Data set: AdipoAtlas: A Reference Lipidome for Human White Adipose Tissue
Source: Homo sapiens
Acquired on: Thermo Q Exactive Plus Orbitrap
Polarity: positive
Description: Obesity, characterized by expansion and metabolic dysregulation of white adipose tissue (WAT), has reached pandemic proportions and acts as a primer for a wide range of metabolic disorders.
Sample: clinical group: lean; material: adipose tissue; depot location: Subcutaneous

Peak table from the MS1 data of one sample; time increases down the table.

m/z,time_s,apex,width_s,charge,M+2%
874.058,458,3.1e5,15,-,-
398.742,458,2.7e5,6,-,-
772.640,458,2.7e5,8,-,-
412.303,459,6.6e5,8,-,-
214.084,459,5.4e5,12,-,-
583.051,459,3.1e5,10,-,-
771.638,460,6.4e5,8,-,-
819.649,460,2.9e5,9,1,-
583.386,461,3.1e5,8,-,-
388.800,461,7.9e5,7,2,-
873.557,461,3.7e5,12,1,-
691.574,461,3.7e5,7,1,-
824.668,461,3.6e5,11,1,33
737.640,462,1.7e6,5,-,-
677.559,462,1.5e6,6,1,13
829.716,462,7.8e5,10,-,-
838.685,462,6.3e5,12,-,-
779.602,462,5.9e5,4,1,-
603.058,462,5.4e5,13,-,-
825.623,462,4.1e5,8,1,-
795.634,462,3.6e5,7,-,-
776.602,462,3.0e5,5,-,-
344.191,462,5.0e5,7,-,-
199.039,463,7.3e5,7,-,-
214.095,463,5.4e5,15,-,-
442.811,464,3.3e5,7,-,-
398.288,464,3.2e5,6,-,-
425.836,464,2.6e5,4,2,-
200.997,465,2.7e6,6,-,-
413.311,465,1.3e6,8,2,-
837.682,465,1.1e6,11,-,-
831.694,465,9.7e5,8,1,-
743.605,465,5.3e5,6,1,-
818.708,465,5.3e5,11,-,-
433.824,465,4.6e5,8,2,-
420.319,465,4.0e5,9,-,-
214.085,465,3.9e5,18,-,-
797.593,465,3.2e5,8,1,-
419.809,465,3.1e5,8,2,-
497.319,465,2.6e5,5,2,-
781.619,465,2.5e6,7,1,10
399.296,465,8.7e5,6,2,-
823.666,465,8.1e5,11,-,-
427.327,465,4.1e5,10,-,-
830.718,465,3.8e5,10,-,-
792.626,465,2.8e5,5,2,-
806.641,465,2.6e5,7,2,-
158.012,466,1.3e6,3,-,-
767.603,466,2.8e5,5,1,-
745.621,467,3.0e6,7,1,12
385.280,467,1.0e6,5,2,-
751.571,467,6.0e5,6,1,-
300.301,467,3.9e5,6,-,-
384.272,467,3.6e5,5,2,-
753.587,467,3.0e6,6,1,11
200.997,467,2.7e6,8,-,-
769.561,467,4.6e5,4,1,-
852.045,467,4.3e5,16,-,-
405.793,467,4.1e5,8,-,-
778.609,467,3.8e5,6,-,-
612.402,467,2.5e5,8,-,-
385.144,468,4.1e5,3,-,-
739.571,468,2.9e5,7,1,-
363.162,468,2.3e6,5,1,-
158.012,468,1.2e6,6,-,-
379.136,468,6.7e5,6,-,-
715.575,468,6.5e5,6,1,-
386.238,468,6.3e5,5,1,-
454.389,468,4.6e5,5,-,-
750.579,468,2.5e5,4,2,-
341.180,469,1.9e6,5,1,-
159.970,469,1.5e6,9,-,-
175.891,469,4.4e5,3,-,-
779.111,469,2.9e5,10,-,-
574.377,469,3.4e5,20,-,-
764.594,470,3.4e5,7,2,-
736.564,470,3.1e5,7,2,-
741.530,470,1.2e6,13,1,9
723.539,470,9.0e5,11,1,-
442.228,470,8.6e5,13,1,-
392.279,470,8.6e5,10,-,-
175.891,470,8.1e5,7,-,-
574.042,470,7.4e5,9,-,-
228.069,470,5.6e5,101,-,-
703.524,470,4.4e5,6,-,-
721.539,470,4.2e5,6,2,-
851.544,470,3.8e5,20,-,-
703.634,470,3.2e5,4,-,-
707.586,471,6.9e5,7,-,-
732.036,471,5.2e5,7,2,-
212.074,471,1.4e6,99,-,-
801.542,471,6.2e5,9,1,-
714.559,471,4.9e5,7,-,-
1073.831,471,4.0e5,5,-,-
383.789,472,9.0e5,9,-,-
401.266,472,4.8e5,9,-,-
185.077,472,3.8e5,9,-,-
728.565,472,2.9e5,6,-,-
392.781,472,2.8e5,6,-,-
722.548,472,2.1e6,8,2,-
